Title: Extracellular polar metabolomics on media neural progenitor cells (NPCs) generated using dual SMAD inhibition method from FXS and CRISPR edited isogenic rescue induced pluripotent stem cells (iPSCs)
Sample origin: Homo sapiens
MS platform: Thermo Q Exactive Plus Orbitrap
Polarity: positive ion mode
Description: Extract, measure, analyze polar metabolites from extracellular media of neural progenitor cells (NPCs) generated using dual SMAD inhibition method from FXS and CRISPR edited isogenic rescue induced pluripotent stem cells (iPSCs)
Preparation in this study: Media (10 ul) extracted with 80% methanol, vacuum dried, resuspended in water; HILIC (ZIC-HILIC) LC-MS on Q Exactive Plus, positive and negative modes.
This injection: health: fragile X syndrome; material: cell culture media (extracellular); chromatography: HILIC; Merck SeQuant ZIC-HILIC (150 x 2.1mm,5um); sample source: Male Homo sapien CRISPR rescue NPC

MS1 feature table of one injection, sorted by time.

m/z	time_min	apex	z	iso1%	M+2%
205.086	14.29	4.1e4	-	-	-
192.098	14.29	4.0e4	-	-	-
206.067	14.29	3.8e4	-	-	-
147.149	14.29	3.5e4	-	-	-
156.065	14.29	3.0e4	-	-	-
137.107	14.31	5.4e4	-	-	-
186.076	14.31	4.1e4	-	-	-
105.106	14.33	7.2e4	-	-	-
123.060	14.33	5.3e4	-	-	-
71.069	14.33	4.3e4	-	-	-
190.097	14.33	3.2e4	-	-	-
164.082	14.36	4.5e4	-	-	-
109.101	14.36	4.3e4	-	-	-
200.092	14.36	3.5e4	-	-	-
360.149	14.38	5.8e4	-	-	-
91.055	14.41	9.7e4	-	-	-
146.137	14.43	5.0e4	-	-	-
117.066	14.43	3.2e4	-	-	-
163.075	14.45	3.4e4	-	-	-
148.108	14.48	5.0e4	-	-	-
158.117	14.48	4.3e4	-	-	-
154.050	14.48	3.7e4	-	-	-
83.086	14.48	3.5e4	-	-	-
213.094	14.48	3.4e4	-	-	-
94.045	14.50	4.5e4	-	-	-
193.122	14.50	4.2e4	-	-	-
162.112	14.53	2.6e5	-	-	-
156.042	14.53	2.2e5	-	-	-
250.051	14.53	1.2e5	-	-	-
194.129	14.53	8.5e4	-	-	-
118.082	14.53	7.8e4	-	-	-
192.113	14.53	6.5e4	-	-	-
122.096	14.53	6.2e4	-	-	-
123.060	14.53	5.0e4	-	-	-
145.108	14.53	4.4e4	-	-	-
154.097	14.53	4.3e4	-	-	-
73.077	14.53	4.0e4	-	-	-
160.116	14.53	3.4e4	-	-	-
100.040	14.55	4.0e4	-	-	-
116.118	14.55	3.8e4	-	-	-
149.082	14.55	3.2e4	-	-	-
113.090	14.55	3.0e4	-	-	-
87.056	14.58	4.4e4	-	-	-
475.883	14.58	3.9e4	-	-	-
163.144	14.58	3.6e4	-	-	-
122.060	14.60	4.6e4	-	-	-
128.143	14.60	4.5e4	-	-	-
142.134	14.60	3.9e4	-	-	-
210.133	14.60	3.6e4	-	-	-
172.112	14.62	4.9e4	-	-	-
253.147	14.62	4.0e4	-	-	-
142.050	14.62	4.0e4	-	-	-
167.093	14.62	3.8e4	-	-	-
96.958	14.62	3.5e4	-	-	-
133.133	14.62	3.2e4	-	-	-
188.139	14.65	5.5e4	-	-	-
179.081	14.65	4.7e4	-	-	-
149.060	14.65	3.4e4	-	-	-
162.102	14.67	4.3e4	-	-	-
186.112	14.67	3.7e4	-	-	-
274.944	14.67	3.3e4	-	-	-
105.106	14.70	7.0e4	-	-	-
115.050	14.70	3.6e4	-	-	-
103.123	14.70	3.5e4	-	-	-
184.097	14.72	4.1e4	-	-	-
248.112	14.72	3.6e4	-	-	-
352.921	14.74	4.8e4	-	-	-
117.066	14.74	3.9e4	-	-	-
171.076	14.77	5.2e4	-	-	-
175.108	14.77	3.8e4	-	-	-
136.067	14.77	3.3e4	-	-	-
475.883	14.82	4.2e4	-	-	-
375.997	14.84	4.4e4	-	-	-
107.070	14.84	3.6e4	-	-	-
191.081	14.87	4.8e4	-	-	-
198.112	14.87	4.7e4	-	-	-
194.093	14.87	4.0e4	-	-	-
126.128	14.87	3.5e4	-	-	-
365.206	14.87	3.3e4	-	-	-
209.092	14.89	5.9e4	-	-	-
142.134	14.89	4.6e4	-	-	-
148.087	14.89	3.7e4	-	-	-
91.054	14.91	1.1e5	-	-	-
150.055	14.91	5.5e4	-	-	-
360.149	14.91	5.1e4	-	-	-
122.086	14.91	5.0e4	-	-	-
197.128	14.91	4.5e4	-	-	-
206.102	14.91	4.4e4	-	-	-
373.945	14.91	4.1e4	-	-	-
100.040	14.91	3.7e4	-	-	-
240.142	14.91	3.6e4	-	-	-
206.067	14.91	3.6e4	-	-	-
115.050	14.94	4.3e4	-	-	-
71.069	14.94	3.6e4	-	-	-
192.102	14.94	3.2e4	-	-	-
118.082	14.96	7.6e4	-	-	-
117.066	14.96	3.4e4	-	-	-
75.094	14.99	4.8e4	-	-	-
140.997	14.99	4.6e4	-	-	-
196.097	14.99	3.4e4	-	-	-
145.049	15.01	4.9e4	-	-	-
154.097	15.01	4.8e4	-	-	-
112.039	15.01	4.7e4	-	-	-
154.072	15.01	4.3e4	-	-	-
151.035	15.01	4.2e4	-	-	-
324.216	15.03	5.1e4	-	-	-
122.060	15.03	4.5e4	-	-	-
164.082	15.03	2.7e4	-	-	-
250.093	15.06	5.3e4	-	-	-
316.189	15.06	4.6e4	-	-	-
105.106	15.08	6.9e4	-	-	-
180.138	15.08	6.1e4	-	-	-
292.186	15.08	3.9e4	-	-	-
173.201	15.08	3.4e4	-	-	-
188.139	15.11	3.6e4	-	-	-
123.060	15.13	6.4e4	-	-	-
150.027	15.13	4.6e4	-	-	-
268.118	15.13	4.5e4	-	-	-
216.087	15.13	4.1e4	-	-	-
174.112	15.13	3.9e4	-	-	-
190.097	15.13	3.0e4	-	-	-
248.112	15.15	4.0e4	-	-	-
205.086	15.15	3.9e4	-	-	-
149.096	15.15	3.9e4	-	-	-
161.071	15.15	3.4e4	-	-	-
91.054	15.18	9.3e4	-	-	-
193.122	15.18	5.2e4	-	-	-
155.982	15.18	3.9e4	-	-	-
94.045	15.18	3.7e4	-	-	-
170.117	15.20	4.2e4	-	-	-
208.133	15.20	3.7e4	-	-	-
118.082	15.23	7.8e4	-	-	-
235.913	15.23	5.7e4	-	-	-
150.091	15.23	5.0e4	-	-	-
147.984	15.23	4.6e4	-	-	-
121.076	15.23	4.0e4	-	-	-
81.070	15.23	3.3e4	-	-	-
122.096	15.25	4.2e4	-	-	-
148.060	15.25	3.5e4	-	-	-
117.139	15.28	5.2e4	-	-	-
175.108	15.30	4.1e4	-	-	-
133.134	15.30	3.8e4	-	-	-
123.051	15.32	6.9e4	-	-	-
429.278	15.32	3.8e4	-	-	-
163.029	15.32	3.6e4	-	-	-
122.078	15.32	3.5e4	-	-	-
182.129	15.35	4.7e4	-	-	-
153.091	15.35	4.0e4	-	-	-
315.958	15.35	3.8e4	-	-	-
137.107	15.35	3.5e4	-	-	-
175.144	15.37	1.8e5	-	-	-
375.997	15.37	4.8e4	-	-	-
186.112	15.37	3.8e4	-	-	-
146.137	15.37	3.6e4	-	-	-
253.147	15.37	3.1e4	-	-	-
475.884	15.37	3.1e4	-	-	-
352.921	15.40	4.4e4	-	-	-
123.060	15.42	5.7e4	-	-	-
128.143	15.42	5.0e4	-	-	-
198.112	15.42	4.4e4	-	-	-
101.116	15.42	4.3e4	-	-	-
152.107	15.42	4.2e4	-	-	-
105.045	15.42	3.8e4	-	-	-
110.073	15.42	3.8e4	-	-	-
81.070	15.44	4.3e4	-	-	-
273.960	15.44	3.1e4	-	-	-
233.914	15.47	6.6e4	-	-	-
188.129	15.47	3.7e4	-	-	-
192.098	15.47	3.7e4	-	-	-
148.087	15.49	4.5e4	-	-	-
316.950	15.52	4.4e4	-	-	-
117.066	15.54	3.4e4	-	-	-
151.011	15.56	3.5e4	-	-	-
201.159	15.56	3.1e4	-	-	-
160.116	15.59	5.2e4	-	-	-
329.955	15.59	2.8e4	-	-	-
118.082	15.61	7.1e4	-	-	-
149.013	15.61	6.1e4	-	-	-
150.027	15.61	4.1e4	-	-	-
191.186	15.61	3.5e4	-	-	-
122.060	15.64	4.2e4	-	-	-
252.191	15.64	3.2e4	-	-	-
123.060	15.66	5.8e4	-	-	-
268.118	15.66	4.4e4	-	-	-
178.035	15.66	4.2e4	-	-	-
400.244	15.66	3.3e4	-	-	-
277.061	15.69	5.8e4	-	-	-
222.996	15.69	3.9e4	-	-	-
156.065	15.69	3.7e4	-	-	-
157.028	15.69	3.5e4	-	-	-
285.200	15.69	3.4e4	-	-	-
91.055	15.71	9.3e4	-	-	-
188.139	15.71	4.8e4	-	-	-
147.084	15.71	4.1e4	-	-	-
174.149	15.71	4.0e4	-	-	-
148.060	15.71	3.3e4	-	-	-
112.112	15.71	3.3e4	-	-	-
393.935	15.73	5.0e4	-	-	-
94.045	15.73	3.5e4	-	-	-
100.040	15.76	4.4e4	-	-	-
